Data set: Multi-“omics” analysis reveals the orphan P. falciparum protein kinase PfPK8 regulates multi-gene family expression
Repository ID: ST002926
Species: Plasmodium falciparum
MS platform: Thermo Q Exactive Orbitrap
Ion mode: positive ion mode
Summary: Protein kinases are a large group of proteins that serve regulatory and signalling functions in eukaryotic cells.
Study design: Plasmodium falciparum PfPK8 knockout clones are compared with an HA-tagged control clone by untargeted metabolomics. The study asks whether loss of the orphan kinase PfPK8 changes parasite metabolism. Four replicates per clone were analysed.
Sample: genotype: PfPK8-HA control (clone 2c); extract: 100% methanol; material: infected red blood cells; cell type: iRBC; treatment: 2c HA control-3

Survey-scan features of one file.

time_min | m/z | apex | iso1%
26.25 | 800.812 | 3.0e6 | 14
26.25 | 694.847 | 2.5e6 | -
26.25 | 128.944 | 1.8e6 | -
26.25 | 442.901 | 1.5e6 | -
26.25 | 621.856 | 1.4e6 | 12
26.26 | 212.936 | 2.8e6 | 3
26.26 | 274.934 | 2.2e6 | -
26.94 | 176.875 | 1.6e7 | 1
26.94 | 276.831 | 2.3e6 | 3
26.94 | 314.787 | 1.8e6 | 3
26.94 | 232.842 | 1.8e6 | 1
26.96 | 376.788 | 1.7e6 | 4
26.99 | 94.930 | 6.3e6 | -
28.01 | 212.095 | 6.0e6 | 7
28.17 | 276.196 | 3.1e6 | -
28.20 | 158.154 | 2.1e6 | 6
28.22 | 279.159 | 3.3e6 | 16
28.22 | 285.254 | 1.9e6 | 18
28.22 | 398.326 | 1.7e6 | 33
28.22 | 497.337 | 1.7e6 | 31
28.23 | 340.217 | 2.6e6 | 44
28.23 | 393.311 | 1.9e6 | 26
28.23 | 340.314 | 1.6e6 | -
28.23 | 412.342 | 1.5e6 | 29
28.25 | 215.175 | 1.4e7 | 13
28.25 | 351.250 | 3.9e6 | -
28.25 | 475.325 | 2.7e6 | -
28.25 | 230.248 | 2.0e6 | 13
28.26 | 149.023 | 1.4e6 | -
28.28 | 227.175 | 3.6e7 | -
28.28 | 192.138 | 4.9e6 | 16
28.28 | 313.248 | 2.1e6 | -
28.30 | 340.203 | 1.4e6 | -
28.31 | 790.560 | 3.5e6 | 54
28.33 | 882.606 | 2.2e6 | 47
28.34 | 228.179 | 4.5e6 | -
28.36 | 401.264 | 3.3e7 | 23
28.36 | 718.537 | 4.3e6 | 41
28.36 | 231.170 | 1.5e6 | -
28.40 | 441.343 | 3.7e6 | -
28.40 | 198.149 | 2.7e6 | -
28.42 | 453.290 | 2.8e6 | -
28.43 | 471.373 | 1.4e7 | 16
28.43 | 276.728 | 5.3e6 | 5
28.43 | 698.545 | 2.9e6 | -
28.47 | 469.338 | 3.6e6 | -
28.48 | 340.259 | 3.1e8 | 41
28.48 | 453.343 | 2.4e8 | 26
28.48 | 679.511 | 1.8e8 | 42
28.48 | 470.370 | 4.8e7 | -
28.48 | 696.538 | 2.6e7 | 40
28.48 | 453.845 | 1.8e7 | -
28.48 | 144.138 | 7.8e6 | 9
28.48 | 371.265 | 6.2e6 | 21
28.48 | 243.170 | 5.8e6 | -
28.48 | 746.569 | 4.8e6 | 50
28.48 | 701.494 | 3.9e6 | 41
28.48 | 299.220 | 3.7e6 | -
28.48 | 145.097 | 3.6e6 | -
28.48 | 348.257 | 3.4e6 | 47
28.48 | 339.251 | 2.0e6 | 49
28.48 | 597.433 | 1.9e6 | 41
28.48 | 334.259 | 1.8e6 | -
28.48 | 724.570 | 1.6e6 | 42
28.50 | 412.304 | 2.9e6 | -
28.53 | 453.396 | 1.9e6 | -
28.54 | 340.215 | 4.9e6 | 39
28.54 | 453.276 | 3.6e6 | 23
28.54 | 679.386 | 2.1e6 | -
28.61 | 172.169 | 4.1e6 | -
28.61 | 453.411 | 2.7e6 | 25
28.61 | 462.350 | 2.0e6 | -
28.61 | 340.225 | 1.9e6 | -
28.61 | 679.634 | 1.6e6 | -
28.61 | 340.805 | 1.5e6 | -
28.61 | 412.806 | 1.5e6 | -
28.61 | 453.290 | 1.4e6 | -
28.62 | 200.201 | 5.3e6 | 12
28.62 | 128.071 | 1.8e6 | -
28.65 | 453.275 | 1.6e6 | -
28.67 | 340.205 | 2.1e6 | -
28.70 | 331.254 | 3.4e6 | 40
28.70 | 340.215 | 2.4e6 | -
28.71 | 277.229 | 2.0e6 | -
28.76 | 340.225 | 1.8e6 | -
30.24 | 151.032 | 3.1e6 | 8
